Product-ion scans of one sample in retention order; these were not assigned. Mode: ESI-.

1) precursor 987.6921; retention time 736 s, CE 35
258.0271 2
276.7528 2
299.8689 2
323.7650 2
392.4025 2
412.7126 2
594.8090 2
610.3612 2
636.5612 2
819.5789 5
858.9775 2
923.7720 3
941.7793 100

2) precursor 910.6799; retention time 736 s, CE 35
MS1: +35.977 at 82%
110.0734 65
122.0486 81
123.8841 69
129.9886 72
269.1488 90
302.7007 98
850.6269 100

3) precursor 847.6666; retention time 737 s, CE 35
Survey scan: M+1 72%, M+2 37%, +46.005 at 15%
99.8594 7
101.8756 7
121.9330 10
133.9002 13
177.0029 11
201.9031 12
219.8445 11
319.8248 16
458.5587 13
627.5184 71
669.5647 100
693.1953 15
712.4819 13
801.6626 75

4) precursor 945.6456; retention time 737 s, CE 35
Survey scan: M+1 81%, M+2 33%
96.0410 29
110.0641 29
112.9849 100
123.0495 41
125.9475 36
149.8528 48
209.8631 43
233.2433 46
246.2364 47
288.0972 56
532.6462 60
859.0562 61
933.9784 56

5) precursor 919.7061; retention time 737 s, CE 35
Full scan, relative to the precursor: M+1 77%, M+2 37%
610.5095 4
741.6049 20
742.6069 100
874.7030 42

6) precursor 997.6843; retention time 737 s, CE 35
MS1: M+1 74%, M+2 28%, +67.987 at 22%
105.8659 5
115.1205 6
117.0095 6
137.9932 7
204.0796 9
215.0689 8
222.8908 9
245.3052 9
265.9724 9
373.0366 10
593.1418 11
723.6268 10
819.5818 100
861.6332 19
891.6212 19

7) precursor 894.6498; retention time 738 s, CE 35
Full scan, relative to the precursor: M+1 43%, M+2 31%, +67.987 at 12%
252.0349 94
279.8871 92
345.7733 92
402.0692 94
773.4269 100

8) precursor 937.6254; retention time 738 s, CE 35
135.0128 4
141.1242 4
174.0374 4
195.0229 3
212.9173 4
226.1239 5
261.7722 4
515.1324 5
597.8261 5
643.6528 5
681.3318 6
744.4920 5
752.1330 5
760.5270 9
802.5780 5
838.4528 5
876.5844 5
892.6225 100

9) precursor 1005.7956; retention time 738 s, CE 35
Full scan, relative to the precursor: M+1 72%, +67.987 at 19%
145.8640 4
250.2379 5
318.0881 5
467.3753 6
626.4775 6
642.4727 6
724.4210 6
784.5833 5
801.4536 5
930.2359 5
941.7803 100

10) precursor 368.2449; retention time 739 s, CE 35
110.8918 44
160.0399 37
183.0495 48
222.7415 39
224.0759 54
296.0952 56
324.0919 100
352.1268 36

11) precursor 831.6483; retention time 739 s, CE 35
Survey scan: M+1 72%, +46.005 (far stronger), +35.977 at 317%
112.9848 21
124.0039 30
131.0302 24
134.0689 26
159.1816 27
159.9211 27
209.8605 36
286.2892 36
364.1100 36
490.0337 39
547.1918 44
687.2581 36
699.5568 100
741.6050 45
744.1871 38
766.2330 37

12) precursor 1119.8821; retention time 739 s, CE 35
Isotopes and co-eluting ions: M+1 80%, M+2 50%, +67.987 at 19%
122.0656 6
135.0538 6
137.9629 4
149.9114 5
291.2925 7
427.9454 8
503.7936 7
776.9945 8
848.3145 7
941.7793 100
1001.3538 7
1055.8638 13
1101.8000 8
1108.5063 7

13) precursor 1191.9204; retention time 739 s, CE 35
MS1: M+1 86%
205.0841 12
272.9067 13
289.3301 13
350.6548 12
350.8181 15
354.2165 13
540.2482 15
566.8149 15
741.9342 15
1013.8187 100
1055.8646 81

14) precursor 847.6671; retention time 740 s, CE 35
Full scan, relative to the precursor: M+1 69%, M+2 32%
115.0278 9
122.0917 10
124.1359 8
142.8292 10
217.2202 12
264.0280 13
279.3045 14
384.4046 15
486.9765 12
550.5524 13
565.1811 14
627.5175 64
662.5891 13
669.5654 98
697.8538 17
713.7681 16
741.5999 22
801.6614 100

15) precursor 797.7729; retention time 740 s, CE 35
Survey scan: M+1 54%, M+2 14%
93.0736 12
107.0263 11
117.0810 12
118.1598 12
145.0692 15
165.1240 17
255.2312 35
274.7526 19
283.2611 20
320.8601 18
507.2629 22
577.6924 20
797.7722 100

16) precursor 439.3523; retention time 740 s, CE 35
98.9580 84
108.9487 89
112.1038 82
154.8403 100
166.9231 99
187.7839 78
187.9344 82
236.9069 87
252.1882 89
265.7516 85
291.0753 92
293.9646 88
299.7227 85
345.3435 85
354.1956 89
399.7645 90

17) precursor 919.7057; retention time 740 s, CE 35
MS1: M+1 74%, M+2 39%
610.5115 4
628.5208 3
741.6049 22
742.6072 100
874.7028 50

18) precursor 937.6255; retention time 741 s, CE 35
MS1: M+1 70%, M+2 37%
95.9107 2
121.0536 3
121.9774 4
122.9793 3
155.0012 5
167.9600 5
170.8036 4
196.8608 4
211.7726 4
228.2257 4
290.1503 5
329.0464 5
386.1101 5
480.7067 5
562.9188 6
760.5284 11
876.5992 6
892.6225 100

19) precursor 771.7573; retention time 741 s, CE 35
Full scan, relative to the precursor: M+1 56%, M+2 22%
89.9208 14
91.8784 11
91.8818 13
121.9498 21
153.0697 17
255.2315 65
431.9672 25
478.0820 21
553.6715 24
622.2991 22
771.7568 100

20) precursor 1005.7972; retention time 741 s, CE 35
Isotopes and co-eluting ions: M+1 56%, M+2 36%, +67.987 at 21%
99.9769 4
110.8920 4
131.8885 4
176.0666 6
188.1186 6
205.8891 6
225.0461 6
228.0299 6
294.6883 6
397.1099 8
432.1274 7
464.9085 8
611.9557 8
911.1555 8
941.7812 100

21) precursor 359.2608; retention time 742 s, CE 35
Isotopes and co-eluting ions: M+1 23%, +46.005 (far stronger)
63.9955 13
82.9107 15
121.9244 22
331.2656 100

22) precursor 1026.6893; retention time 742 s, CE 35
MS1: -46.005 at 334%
102.0029 17
106.8960 19
141.9792 21
149.1358 21
152.0660 24
155.8069 24
168.7920 25
189.9954 22
390.3607 31
405.7980 29
413.8311 31
597.7843 34
980.6851 100

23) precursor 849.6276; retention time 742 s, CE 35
145.9011 38
160.7976 36
162.1194 40
195.9431 44
206.8962 37
229.0438 40
240.8148 45
242.9647 46
262.8968 42
264.8732 50
330.1287 49
383.0430 46
439.3312 50
537.1799 57
620.0721 55
671.5240 93
713.5717 100
803.6243 70

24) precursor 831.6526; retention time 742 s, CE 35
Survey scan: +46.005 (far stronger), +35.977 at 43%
89.9098 21
102.1284 20
108.9036 20
122.1354 33
125.0689 28
140.1499 30
169.9451 32
359.3768 35
421.3523 40
615.7515 36
699.5579 100
741.6016 46
831.6578 49

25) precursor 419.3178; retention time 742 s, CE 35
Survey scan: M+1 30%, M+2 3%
70.0816 29
73.9663 33
94.9186 30
98.0463 27
173.0632 30
331.2230 28
338.8243 31
357.2817 100
358.2648 31

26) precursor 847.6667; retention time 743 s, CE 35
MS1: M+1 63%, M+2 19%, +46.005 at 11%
89.9633 9
95.0965 7
128.9501 9
152.9568 13
210.8064 15
264.7355 14
603.3414 16
625.9904 17
627.5186 70
669.5660 100
741.6065 21
801.6581 59

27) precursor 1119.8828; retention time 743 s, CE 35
117.0491 6
118.8348 7
297.0693 10
434.7034 11
450.3034 10
865.7332 10
875.4457 10
941.7792 100
946.5778 10
1055.8677 18

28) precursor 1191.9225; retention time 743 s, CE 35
111.8620 15
117.9078 13
121.0364 10
157.9545 14
194.1326 16
231.1516 16
244.0099 18
322.3965 18
343.8808 18
833.5757 19
861.3010 21
1013.8173 100
1055.8645 75

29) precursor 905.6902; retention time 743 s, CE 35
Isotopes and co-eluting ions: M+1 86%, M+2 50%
158.8651 27
176.0493 30
194.7819 32
200.9052 27
208.2305 27
347.6854 37
594.5030 31
625.7794 32
727.5887 100
769.6356 77
823.8920 36
859.6832 76

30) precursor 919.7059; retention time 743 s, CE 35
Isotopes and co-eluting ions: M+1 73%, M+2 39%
610.5081 3
741.6044 21
742.6066 100
874.7026 41

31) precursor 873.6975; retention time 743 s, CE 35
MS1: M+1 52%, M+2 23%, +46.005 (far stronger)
96.9095 41
116.0667 46
117.1378 58
182.9877 71
229.8316 74
255.8111 73
259.9191 84
269.8548 76
300.1713 78
307.2967 85
356.9137 79
449.9055 83
671.4753 85
741.6064 100
843.0593 80

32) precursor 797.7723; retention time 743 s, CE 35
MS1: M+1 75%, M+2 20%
119.1163 22
183.8076 26
232.8565 29
245.8875 29
289.8271 29
675.2627 36
797.7713 100

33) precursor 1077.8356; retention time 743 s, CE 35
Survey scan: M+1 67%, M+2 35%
109.0919 6
158.8893 10
163.9991 10
183.0928 8
214.9029 11
236.1798 11
245.2121 10
247.1939 10
286.3394 11
417.8613 11
941.7799 100

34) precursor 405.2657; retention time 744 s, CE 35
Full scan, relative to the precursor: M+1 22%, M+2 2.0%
64.0538 5
87.8678 5
292.7298 6
296.2483 6
314.2574 6
321.8178 6
331.2665 9
332.2685 100

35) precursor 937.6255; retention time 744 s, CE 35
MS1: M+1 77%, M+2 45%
115.8758 4
122.1396 5
138.0821 4
187.1826 5
437.4903 7
760.5293 14
880.9741 6
892.6213 100
918.0652 7

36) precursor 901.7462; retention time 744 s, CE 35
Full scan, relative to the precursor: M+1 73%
97.9712 37
108.9207 44
108.9249 46
161.9174 66
235.1156 63
249.2240 68
261.8923 72
426.1779 83
666.9313 82
704.2809 73
768.9515 75
888.4241 100

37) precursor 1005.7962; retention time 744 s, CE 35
108.1222 5
116.0879 4
144.8544 5
162.0641 6
322.8085 8
471.7323 7
595.4514 8
600.2883 7
604.2933 7
642.9803 6
649.6701 9
875.0107 7
941.7803 100

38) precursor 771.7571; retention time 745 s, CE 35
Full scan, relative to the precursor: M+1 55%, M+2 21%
94.8738 14
101.9634 16
103.1323 20
161.8525 26
173.8887 22
175.2197 26
178.8262 32
263.0508 26
447.2804 31
530.1062 36
771.7570 100

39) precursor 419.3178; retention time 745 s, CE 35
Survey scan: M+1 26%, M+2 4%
89.0237 34
173.8001 29
338.0027 26
357.2815 100
373.7347 36

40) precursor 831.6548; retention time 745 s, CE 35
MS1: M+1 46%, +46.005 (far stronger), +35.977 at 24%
103.0312 35
119.0084 41
119.9152 38
123.1461 43
246.0952 59
416.7753 69
430.4233 62
436.7460 60
565.5705 63
663.9615 66
671.3727 59
699.5579 100
741.6055 99

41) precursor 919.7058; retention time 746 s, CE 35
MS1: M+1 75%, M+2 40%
610.5103 3
628.5200 2
741.6039 25
742.6065 100
874.7025 36

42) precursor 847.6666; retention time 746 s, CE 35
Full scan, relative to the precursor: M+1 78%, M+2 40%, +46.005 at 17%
179.8947 23
372.7391 28
443.8841 25
511.3733 26
574.9944 25
614.5297 26
627.5177 100
669.5661 88
734.8904 31
801.6636 84

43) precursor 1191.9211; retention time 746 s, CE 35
118.0219 13
119.8738 14
121.9964 14
122.1661 13
175.1440 18
186.9001 20
202.9825 20
276.1061 18
307.2817 19
358.4279 21
997.7783 27
1013.8185 100
1055.8649 80

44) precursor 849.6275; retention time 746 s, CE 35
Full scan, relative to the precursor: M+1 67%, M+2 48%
91.1072 18
167.9579 26
186.7833 28
211.0316 36
291.3596 34
559.3832 36
609.1823 35
671.5259 90
713.5732 100
763.4970 39
768.6307 40
803.6315 59

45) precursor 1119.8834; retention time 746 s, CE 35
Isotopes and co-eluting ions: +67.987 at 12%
113.9393 6
122.1221 9
152.1822 8
179.1502 9
265.9055 11
331.3310 12
489.7167 10
857.3647 12
864.1924 11
868.6140 11
890.1600 12
941.7799 100
949.4609 12

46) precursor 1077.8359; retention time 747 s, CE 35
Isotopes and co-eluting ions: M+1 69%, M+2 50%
120.0890 5
160.0925 7
210.7952 8
242.1287 9
267.1280 9
273.8044 10
319.8081 10
485.2790 9
520.7013 9
530.5551 9
569.1032 8
707.2522 11
941.7806 100

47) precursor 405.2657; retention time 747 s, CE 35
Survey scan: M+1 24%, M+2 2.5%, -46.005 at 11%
67.0347 3
84.0949 4
91.1073 4
134.9244 4
202.1107 3
314.2571 7
331.2657 9
332.2685 100
360.2641 10
402.2097 3

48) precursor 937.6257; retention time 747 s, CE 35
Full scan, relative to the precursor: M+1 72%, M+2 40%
114.0594 4
119.8816 4
122.1416 6
217.7952 6
690.6270 7
760.5247 9
876.5892 9
892.6226 100
902.3334 8

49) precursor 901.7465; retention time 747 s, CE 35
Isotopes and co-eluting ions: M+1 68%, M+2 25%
122.1140 63
147.9160 71
208.7597 79
212.1677 85
361.7857 91
426.6520 88
480.8659 91
564.1136 83
629.0024 93
634.5530 84
740.5400 100

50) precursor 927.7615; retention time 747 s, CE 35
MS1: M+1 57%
106.8837 50
108.9098 56
127.8676 61
145.0258 62
168.0576 70
263.9925 87
369.1643 82
466.9751 89
585.4326 100

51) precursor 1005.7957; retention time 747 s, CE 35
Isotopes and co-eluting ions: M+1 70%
120.0834 3
174.8034 4
188.0377 5
188.8673 4
227.0284 5
247.0606 5
405.1518 6
445.8994 5
654.3127 5
703.0712 5
897.3461 5
899.0350 5
925.8104 6
941.7809 100
979.7922 6

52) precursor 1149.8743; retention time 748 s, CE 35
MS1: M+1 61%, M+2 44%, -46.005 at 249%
110.0945 16
189.7837 21
565.8223 24
650.3340 23
997.7859 34
1013.8210 100

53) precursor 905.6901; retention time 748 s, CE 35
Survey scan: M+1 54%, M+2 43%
110.9007 33
138.8785 39
169.0493 37
199.1015 39
219.2536 47
258.7293 39
278.8790 49
289.2715 41
296.3586 48
549.1188 46
727.5892 100
769.6388 88
859.6823 96

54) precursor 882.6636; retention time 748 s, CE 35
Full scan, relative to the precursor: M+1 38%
157.8994 57
168.9903 48
296.7720 62
338.7212 55
438.5350 70
446.9569 66
486.4391 69
591.0522 78
608.6872 78
637.6191 63
655.3543 75
692.0879 62
703.5590 68
717.0093 77
836.6534 100

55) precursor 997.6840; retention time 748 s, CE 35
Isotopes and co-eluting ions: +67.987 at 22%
109.8953 19
120.9298 15
122.1198 19
143.1356 20
164.9864 23
219.8205 23
285.7877 24
340.1695 30
408.1899 26
772.0971 32
819.5828 100
845.5793 25

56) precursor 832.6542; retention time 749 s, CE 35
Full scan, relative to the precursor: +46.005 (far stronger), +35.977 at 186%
99.0552 41
131.8438 44
193.9731 60
274.9228 67
291.0685 64
296.3690 71
301.2050 62
335.7057 63
384.2305 60
398.2692 81
427.7805 67
520.9178 62
538.9131 71
547.2794 67
551.4791 71
573.2076 64
700.5596 100
742.6042 100

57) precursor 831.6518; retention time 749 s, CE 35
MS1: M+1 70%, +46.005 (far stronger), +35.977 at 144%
89.1127 14
89.1226 14
104.0544 16
119.9816 16
127.9280 21
133.1376 19
141.9429 22
300.0952 28
360.0339 27
586.5305 28
633.5922 28
672.2245 32
699.5582 100
741.6035 75
831.6572 50

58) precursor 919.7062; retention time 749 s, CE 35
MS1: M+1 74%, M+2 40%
609.5085 3
610.5081 3
628.5190 2
741.6036 22
742.6061 100
874.7021 46

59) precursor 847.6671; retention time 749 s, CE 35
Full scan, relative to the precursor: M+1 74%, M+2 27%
92.0379 6
116.0658 9
122.0502 8
127.9848 7
127.9905 9
164.8876 10
170.9253 10
174.1134 10
238.2757 10
409.7929 11
627.5167 48
668.9699 12
669.5647 100
741.6039 33
801.6605 61

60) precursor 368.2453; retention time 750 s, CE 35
115.0160 33
120.1299 38
122.1422 51
224.0763 67
259.1047 37
296.0977 40
324.0916 100

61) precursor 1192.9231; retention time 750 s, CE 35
222.0906 23
391.8556 25
479.7304 24
504.9995 32
1014.8226 94
1056.8704 100
1094.5084 24

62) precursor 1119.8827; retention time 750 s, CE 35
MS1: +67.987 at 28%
116.0940 7
158.1423 9
180.8446 8
197.0132 10
215.2181 10
252.2394 10
322.6939 10
393.1697 10
393.3634 10
624.6472 10
718.4239 12
920.8344 12
941.7806 20
942.7814 100
1056.8718 18

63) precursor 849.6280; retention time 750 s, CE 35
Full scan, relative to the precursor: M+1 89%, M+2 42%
107.9538 26
110.9836 40
138.9408 33
150.1639 36
151.8729 37
179.0277 37
228.8131 40
249.8711 43
301.0273 54
337.7228 45
514.2018 57
591.8341 43
629.5226 52
663.0460 47
671.5231 100
713.5691 73
803.6203 53
810.3859 49

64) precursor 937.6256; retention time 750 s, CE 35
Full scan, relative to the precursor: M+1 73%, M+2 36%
119.9194 4
122.1007 4
190.8114 4
200.9048 5
225.1064 4
359.6600 5
511.4380 5
532.6399 7
650.4951 6
760.5228 9
892.6221 100

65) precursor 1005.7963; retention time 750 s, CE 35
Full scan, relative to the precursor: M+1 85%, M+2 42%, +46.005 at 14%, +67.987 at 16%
104.8880 3
137.8195 4
144.8697 4
153.0902 4
175.8954 4
453.1996 6
457.2064 6
469.7191 5
612.7339 5
836.0603 5
885.9614 6
941.7802 100

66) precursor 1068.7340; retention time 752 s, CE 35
151.1276 29
151.1452 30
151.8920 25
205.1501 31
222.8184 34
264.7271 41
279.3317 32
344.8621 42
373.1136 38
375.7681 34
408.1249 35
458.0157 36
643.6889 39
708.4785 35
850.8818 36
858.4340 38
891.6251 100
933.6664 55

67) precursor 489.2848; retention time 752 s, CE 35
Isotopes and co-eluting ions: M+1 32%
68.9952 55
112.9848 100
118.8857 22
122.1612 17
129.9832 16
148.9494 22
231.7760 18
234.8951 21
270.1493 22
277.3125 17
299.9004 20
422.0992 19
465.2646 19

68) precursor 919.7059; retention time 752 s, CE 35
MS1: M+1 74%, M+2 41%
610.5097 4
628.5200 2
741.6038 19
742.6061 100
874.7021 39

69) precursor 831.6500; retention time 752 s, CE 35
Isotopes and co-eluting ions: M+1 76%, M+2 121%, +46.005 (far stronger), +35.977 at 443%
103.1072 31
112.9851 68
114.9513 38
133.0373 46
179.2237 55
278.1822 59
292.3530 53
318.0551 62
428.9241 60
699.5588 100
741.6039 93
831.6483 76

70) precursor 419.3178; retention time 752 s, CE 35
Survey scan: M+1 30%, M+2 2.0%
81.9154 27
89.0238 46
148.9489 52
148.9555 30
216.9358 64
357.2817 100
412.1228 31

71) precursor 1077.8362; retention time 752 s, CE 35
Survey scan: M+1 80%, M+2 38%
115.8802 4
129.9800 7
187.8916 7
267.8724 9
279.3058 9
279.8199 8
279.8397 8
280.0698 7
337.3647 8
827.1387 7
909.6512 8
941.7804 100
1013.8173 13
1040.8446 10

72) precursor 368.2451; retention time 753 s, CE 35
162.9861 32
224.0758 56
278.9320 32
296.0968 45
324.0911 100

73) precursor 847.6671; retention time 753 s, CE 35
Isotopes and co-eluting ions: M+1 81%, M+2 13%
110.0201 7
149.0265 10
208.1453 10
223.2187 12
288.9871 11
385.2482 13
522.2601 14
627.5182 24
629.9338 13
669.5648 100
741.6008 17
798.8375 13
801.6612 84

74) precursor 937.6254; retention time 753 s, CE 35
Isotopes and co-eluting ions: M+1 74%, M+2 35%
122.1139 3
131.9607 3
163.8564 4
182.1050 4
188.1423 4
225.9854 4
251.9866 4
542.0565 4
611.1320 4
760.5287 11
876.5892 7
892.6219 100
932.5081 4

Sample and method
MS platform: Obitrap ID-X Tribrid
Method: HILIC, negative ESI, metabolomics
Run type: pooled QC
Run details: material: Bone
Title: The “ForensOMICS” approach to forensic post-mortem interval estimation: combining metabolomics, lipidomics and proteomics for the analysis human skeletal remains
